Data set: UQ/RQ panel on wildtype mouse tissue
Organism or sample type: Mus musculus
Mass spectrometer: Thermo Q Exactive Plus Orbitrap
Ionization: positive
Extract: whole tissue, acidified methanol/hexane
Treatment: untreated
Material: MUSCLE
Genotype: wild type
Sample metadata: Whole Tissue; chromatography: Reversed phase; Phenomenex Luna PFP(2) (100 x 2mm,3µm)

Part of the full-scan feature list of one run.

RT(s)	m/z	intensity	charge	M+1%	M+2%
277	880.750	3.4e4	-	-	-
277	851.711	3.2e4	-	-	-
277	864.750	2.8e4	-	-	-
277	625.602	2.2e4	-	-	-
277	711.434	2.1e4	-	-	-
277	989.719	2.1e4	-	-	-
278	903.647	5.2e4	-	-	-
278	720.636	4.1e4	1	44	-
278	816.666	3.9e4	-	-	-
278	792.540	3.4e4	-	-	-
278	634.654	3.1e4	-	-	-
278	722.652	2.9e4	-	-	-
278	618.414	2.8e4	-	-	-
278	956.734	2.7e4	-	-	-
279	847.618	3.7e4	-	-	-
279	778.691	5.1e4	-	-	-
279	874.777	3.9e4	-	-	-
279	689.510	3.5e4	-	-	-
280	853.592	5.6e4	-	-	-
280	827.605	5.5e4	-	-	-
280	961.719	5.5e4	-	-	-
280	825.594	5.2e4	-	-	-
280	800.589	4.6e4	-	-	-
280	627.385	4.6e4	-	-	-
280	705.507	4.3e4	-	-	-
280	970.730	4.3e4	-	-	-
280	783.633	4.2e4	-	-	-
280	634.649	4.2e4	1	31	-
280	769.611	4.2e4	-	-	-
280	603.444	3.9e4	-	-	-
280	995.677	3.2e4	-	-	-
280	805.575	3.0e4	-	-	-
280	745.522	2.8e4	-	-	-
280	690.512	2.7e4	-	-	-
280	617.502	2.6e4	-	-	-
280	826.666	2.6e4	-	-	-
280	653.473	2.5e4	-	-	-
280	651.452	2.4e4	-	-	-
280	876.624	2.2e4	-	-	-
280	643.449	2.1e4	-	-	-
280	873.723	5.4e4	-	-	-
280	717.393	5.1e4	-	-	-
280	815.663	4.9e4	-	-	-
280	644.592	4.9e4	-	-	-
280	676.609	4.8e4	1	34	-
280	658.516	4.4e4	-	-	-
280	645.358	4.2e4	-	-	-
280	735.522	3.5e4	-	-	-
280	600.470	3.3e4	-	-	-
280	779.554	2.8e4	-	-	-
280	900.777	2.7e4	-	-	-
280	782.590	2.7e4	-	-	-
280	779.683	2.6e4	-	-	-
280	625.476	2.5e4	-	-	-
281	828.680	4.4e4	-	-	-
281	755.561	3.1e4	-	-	-
281	715.437	3.1e4	-	-	-
281	632.485	2.2e4	-	-	-
282	967.666	5.4e4	1	61	-
282	838.589	4.7e4	-	-	-
282	680.237	4.5e4	-	-	-
282	955.730	4.3e4	-	-	-
282	749.531	3.8e4	-	-	-
282	633.419	3.1e4	-	-	-
282	810.366	3.0e4	-	-	-
282	784.638	2.9e4	-	-	-
282	807.562	2.8e4	-	-	-
282	811.352	2.4e4	-	-	-
282	979.701	2.2e4	-	-	-
282	756.350	2.2e4	-	-	-
282	662.443	5.0e4	-	-	-
282	864.619	5.0e4	-	-	-
282	809.389	4.8e4	-	-	-
282	688.428	4.8e4	-	-	-
282	845.640	4.7e4	-	-	-
282	765.376	4.5e4	-	-	-
282	955.742	4.3e4	-	-	-
282	849.588	3.5e4	-	-	-
282	836.718	3.2e4	-	-	-
282	972.738	3.0e4	1	96	-
282	823.571	2.7e4	-	-	-
282	664.756	2.7e4	-	-	-
282	860.688	2.6e4	-	-	-
282	966.744	2.5e4	-	-	-
282	809.657	2.3e4	-	-	-
282	660.498	2.1e4	-	-	-
282	855.333	2.0e4	-	-	-
283	942.717	4.7e4	-	-	-
283	959.710	4.6e4	-	-	-
283	735.537	3.6e4	-	-	-
283	748.540	3.5e4	-	-	-
283	816.650	2.7e4	-	-	-
283	702.622	2.7e4	-	-	-
283	790.553	2.6e4	-	-	-
283	639.420	2.6e4	-	-	-
283	784.541	2.1e4	-	-	-
283	861.639	5.6e4	-	-	-
283	734.656	4.4e4	1	46	-
283	661.440	4.0e4	-	-	-
283	800.566	3.5e4	-	-	-
283	802.494	3.4e4	-	-	-
283	862.625	3.3e4	-	-	-
283	973.712	3.2e4	-	-	-
283	824.675	3.2e4	-	-	-
283	650.443	3.0e4	-	-	-
283	846.631	2.8e4	-	-	-
283	829.689	2.7e4	-	-	-
283	966.711	2.6e4	-	-	-
283	990.736	2.6e4	-	-	-
284	900.678	3.8e4	-	-	-
284	809.559	3.8e4	1	65	-
284	637.536	2.6e4	-	-	-
284	646.464	2.1e4	-	-	-
285	605.525	4.4e4	-	-	-
285	760.565	3.5e4	-	-	-
285	705.517	3.4e4	-	-	-
285	971.743	3.4e4	-	-	-
285	618.631	2.6e4	-	-	-
285	658.600	4.9e4	1	36	-
285	794.697	2.2e4	-	-	-
286	804.267	3.2e4	-	-	-
287	624.607	3.9e4	-	-	-
287	793.563	3.5e4	-	-	-
287	963.710	3.0e4	-	-	-
287	836.748	2.4e4	-	-	-
287	692.660	2.2e4	-	-	-
288	872.751	5.2e4	-	-	-
288	658.509	4.2e4	-	-	-
288	851.580	3.8e4	-	-	-
288	729.536	3.0e4	-	-	-
288	705.507	3.0e4	-	-	-
288	834.722	3.0e4	-	-	-
288	849.582	2.8e4	-	-	-
288	630.484	2.7e4	-	-	-
288	806.730	2.7e4	-	-	-
288	974.748	2.6e4	-	-	-
288	726.589	2.4e4	-	-	-
288	609.588	2.4e4	-	-	-
288	728.587	2.3e4	-	-	-
288	771.630	2.2e4	-	-	-
288	629.617	4.6e4	-	-	-
288	784.638	2.1e4	-	-	-
289	616.591	4.3e4	-	-	-
289	965.716	3.9e4	-	-	-
289	977.701	2.7e4	-	-	-
289	970.741	2.7e4	-	-	-
289	810.541	2.6e4	-	-	-
289	824.697	2.6e4	-	-	-
289	672.515	2.5e4	-	-	-
289	807.539	2.3e4	-	-	-
290	872.761	5.6e4	-	-	-
290	813.598	3.9e4	-	-	-
290	688.522	3.0e4	-	-	-
290	672.625	2.6e4	-	-	-
290	848.746	2.6e4	-	-	-
290	661.450	2.5e4	-	-	-
290	799.578	5.5e4	-	-	-
290	731.410	5.4e4	-	-	-
290	787.588	5.1e4	-	-	-
290	847.630	4.9e4	-	-	-
290	651.548	3.6e4	-	-	-
290	798.679	3.3e4	-	-	-
290	619.527	3.1e4	1	34	-
290	853.717	3.1e4	-	-	-
290	862.772	2.9e4	-	-	-
290	651.443	2.7e4	-	-	-
290	873.749	2.6e4	-	-	-
290	625.607	2.5e4	-	-	-
290	727.598	2.3e4	-	-	-
290	976.746	2.2e4	-	-	-
291	726.458	4.8e4	-	-	-
291	795.618	4.1e4	-	-	-
291	659.531	4.0e4	-	-	-
291	969.703	3.6e4	-	-	-
291	840.556	2.1e4	-	-	-
291	606.418	2.1e4	-	-	-
291	750.517	5.5e4	-	-	-
291	704.639	5.2e4	1	54	-
291	769.599	5.2e4	-	-	-
291	811.578	5.1e4	-	-	-
291	954.731	4.8e4	-	-	-
291	760.579	4.1e4	-	-	-
291	648.464	3.5e4	-	-	-
291	962.738	3.5e4	-	-	-
291	743.434	3.4e4	-	-	-
291	748.534	3.3e4	-	-	-
291	948.678	3.2e4	-	-	-
292	764.665	2.3e4	-	-	-
293	762.702	2.4e4	-	-	-
293	901.682	5.1e4	-	-	-
293	770.622	4.8e4	-	-	-
293	827.606	4.1e4	-	-	-
293	900.658	3.8e4	-	-	-
293	973.735	3.2e4	-	-	-
293	860.717	3.0e4	-	-	-
293	694.471	2.6e4	-	-	-
293	771.609	2.4e4	-	-	-
293	836.722	2.4e4	-	-	-
293	734.553	2.2e4	-	-	-
293	633.421	2.1e4	-	-	-
294	679.466	5.0e4	-	-	-
294	634.643	3.4e4	-	-	-
294	874.777	3.1e4	-	-	-
294	830.632	2.9e4	-	-	-
294	960.722	2.6e4	-	-	-
294	844.702	2.6e4	-	-	-
294	968.701	2.6e4	-	-	-
294	706.487	2.4e4	-	-	-
295	799.566	5.1e4	-	-	-
295	607.530	4.9e4	-	-	-
295	864.615	3.7e4	-	-	-
295	963.727	3.6e4	-	-	-
295	757.579	3.6e4	-	-	-
295	688.531	3.0e4	-	-	-
295	755.554	3.0e4	-	-	-
295	743.415	3.0e4	-	-	-
295	970.720	2.7e4	-	-	-
295	609.601	2.5e4	-	-	-
295	995.688	2.2e4	-	-	-
295	747.525	5.5e4	-	-	-
295	758.452	4.9e4	-	-	-
295	753.517	4.3e4	-	-	-
295	787.579	4.1e4	-	-	-
295	853.585	3.7e4	-	-	-
295	880.606	3.6e4	-	-	-
295	710.501	2.8e4	-	-	-
295	689.490	2.6e4	-	-	-
295	900.775	2.6e4	-	-	-
295	665.568	2.4e4	1	69	-
295	653.375	2.1e4	-	-	-
296	686.639	3.1e4	-	-	-
296	718.656	2.3e4	1	51	-
298	843.715	4.7e4	-	-	-
298	813.615	4.5e4	-	-	-
298	701.514	4.4e4	-	-	-
298	969.728	4.3e4	-	-	-
298	757.601	4.1e4	-	-	-
298	942.724	4.0e4	-	-	-
298	667.400	3.8e4	1	24	-
298	634.636	3.6e4	-	-	-
298	800.577	3.0e4	-	-	-
298	825.673	3.0e4	-	-	-
298	721.497	2.9e4	-	-	-
298	680.586	2.7e4	-	-	-
298	702.530	2.6e4	-	-	-
298	711.557	2.4e4	-	-	-
298	703.531	2.3e4	-	-	-
298	711.433	2.3e4	-	-	-
298	725.437	2.0e4	-	-	-
298	731.534	5.3e4	-	-	-
298	707.473	3.7e4	-	-	-
298	860.741	3.4e4	-	-	-
298	608.591	3.2e4	-	-	-
298	609.595	3.2e4	-	-	-
298	703.518	2.8e4	-	-	-
298	768.619	2.6e4	-	-	-
298	726.595	2.4e4	-	-	-
298	754.633	2.2e4	-	-	-
299	653.639	2.2e4	1	34	-
299	766.521	3.5e4	-	-	-
299	633.434	2.4e4	-	-	-
300	621.543	4.1e4	1	46	-
300	642.598	3.2e4	-	-	-
300	826.695	2.4e4	-	-	-
301	772.637	3.1e4	-	-	-
301	878.771	2.7e4	-	-	-
301	876.781	2.1e4	-	-	-
301	652.640	4.5e4	-	-	-
301	674.630	3.0e4	1	50	-
301	792.686	2.6e4	-	-	-
301	743.538	2.1e4	-	-	-
302	878.754	3.0e4	-	-	-
302	852.744	2.1e4	-	-	-
303	771.629	4.2e4	-	-	-
303	814.638	5.3e4	-	-	-
303	947.688	5.2e4	-	-	-
303	813.605	5.2e4	-	-	-
303	733.539	2.5e4	-	-	-
303	750.513	2.4e4	-	-	-
303	964.732	2.4e4	-	-	-
303	726.586	2.2e4	-	-	-
303	973.724	2.2e4	-	-	-
303	804.599	2.2e4	-	-	-
303	995.695	2.1e4	-	-	-
304	952.700	5.2e4	-	-	-
304	787.580	4.3e4	-	-	-
304	980.281	3.6e4	1	78	84
304	963.716	3.6e4	-	-	-
304	646.458	3.3e4	-	-	-
304	674.495	3.3e4	-	-	-
304	854.578	3.3e4	-	-	-
304	818.605	2.7e4	-	-	-
304	809.559	2.7e4	-	-	-
304	656.503	2.6e4	-	-	-
304	802.486	2.2e4	-	-	-
304	873.641	2.2e4	-	-	-
305	616.624	5.2e4	-	-	-
305	836.573	4.1e4	-	-	-
305	821.602	3.2e4	-	-	-
305	831.635	3.2e4	-	-	-
305	672.517	2.8e4	-	-	-
305	956.734	2.6e4	-	-	-
305	758.578	2.4e4	-	-	-
305	602.610	2.2e4	-	-	-
306	732.549	4.9e4	-	-	-
306	793.554	4.2e4	-	-	-
306	635.420	4.1e4	1	40	-
306	753.498	4.0e4	-	-	-
306	634.644	3.7e4	1	25	-
306	683.448	3.4e4	-	-	-
306	851.597	3.3e4	-	-	-
306	605.610	3.3e4	-	-	-
306	691.497	3.2e4	-	-	-
306	666.457	3.1e4	-	-	-
306	817.588	3.0e4	-	-	-
306	962.713	2.7e4	-	-	-
306	633.427	2.6e4	-	-	-
306	849.589	2.5e4	-	-	-
307	744.574	2.2e4	-	-	-
307	946.722	4.6e4	-	-	-
307	730.552	3.3e4	-	-	-
307	727.462	3.2e4	-	-	-
307	606.619	3.1e4	-	-	-
307	609.357	2.8e4	-	-	-
307	689.484	2.7e4	-	-	-
307	755.557	2.7e4	-	-	-
307	633.436	2.6e4	-	-	-
307	956.742	2.5e4	-	-	-
307	877.612	2.3e4	1	59	-
308	799.570	5.1e4	1	62	-
308	890.650	4.0e4	-	-	-
308	827.600	3.7e4	1	63	-
308	707.480	3.5e4	-	-	-
308	688.519	3.4e4	-	-	-
308	777.576	3.1e4	-	-	-
308	836.748	2.9e4	-	-	-
308	751.498	2.9e4	-	-	-
308	783.583	2.8e4	-	-	-
308	737.528	2.7e4	-	-	-
308	651.455	2.4e4	-	-	-
308	784.614	2.0e4	-	-	-
309	814.647	5.1e4	1	68	-
309	967.685	4.6e4	-	-	-
309	748.537	3.5e4	-	-	-
309	729.530	3.2e4	-	-	-
309	705.511	3.1e4	-	-	-
309	786.596	3.0e4	-	-	-
309	721.493	3.0e4	-	-	-
309	733.555	2.9e4	-	-	-
309	970.739	2.8e4	-	-	-
309	795.540	2.8e4	-	-	-
309	812.638	2.7e4	-	-	-
309	854.725	2.5e4	-	-	-
309	745.525	2.3e4	-	-	-
309	618.419	2.2e4	-	-	-
309	715.437	2.8e4	-	-	-
310	862.763	5.5e4	-	-	-
310	829.617	4.0e4	-	-	-
310	966.760	3.1e4	-	-	-
310	834.737	2.8e4	-	-	-
310	644.604	2.5e4	-	-	-
310	987.681	2.3e4	1	77	-
310	651.446	2.1e4	-	-	-
311	840.694	5.3e4	-	-	-
311	860.747	4.1e4	-	-	-
311	879.748	3.6e4	1	83	-
311	661.440	3.3e4	-	-	-
311	824.669	5.1e4	1	74	-
311	853.723	4.3e4	-	-	-
311	827.706	2.3e4	-	-	-
312	735.511	2.1e4	-	-	-
313	788.615	3.4e4	-	-	-
313	877.765	2.1e4	-	-	-
314	932.662	4.8e4	-	-	-
314	837.570	3.6e4	-	-	-
314	890.643	2.8e4	-	-	-
314	821.609	2.7e4	-	-	-
314	906.783	2.4e4	-	-	-
314	875.626	2.1e4	-	-	-
314	947.706	5.6e4	-	-	-
314	879.597	5.4e4	-	-	-
314	798.675	3.4e4	-	-	-
314	847.620	3.2e4	-	-	-
314	667.413	3.2e4	1	37	-
314	639.412	3.1e4	1	36	-
314	797.663	3.0e4	-	-	-
314	958.719	3.0e4	-	-	-
314	904.633	2.9e4	-	-	-
314	809.543	2.7e4	-	-	-
314	831.641	2.6e4	-	-	-
314	972.740	2.5e4	-	-	-
314	971.746	2.5e4	1	97	-
314	876.775	2.5e4	-	-	-
314	850.759	2.3e4	-	-	-
314	790.584	2.3e4	-	-	-
314	627.597	2.2e4	-	-	-
314	987.726	2.1e4	-	-	-
314	765.520	2.1e4	-	-	-
315	964.683	4.2e4	1	97	57
315	969.713	3.4e4	-	-	-
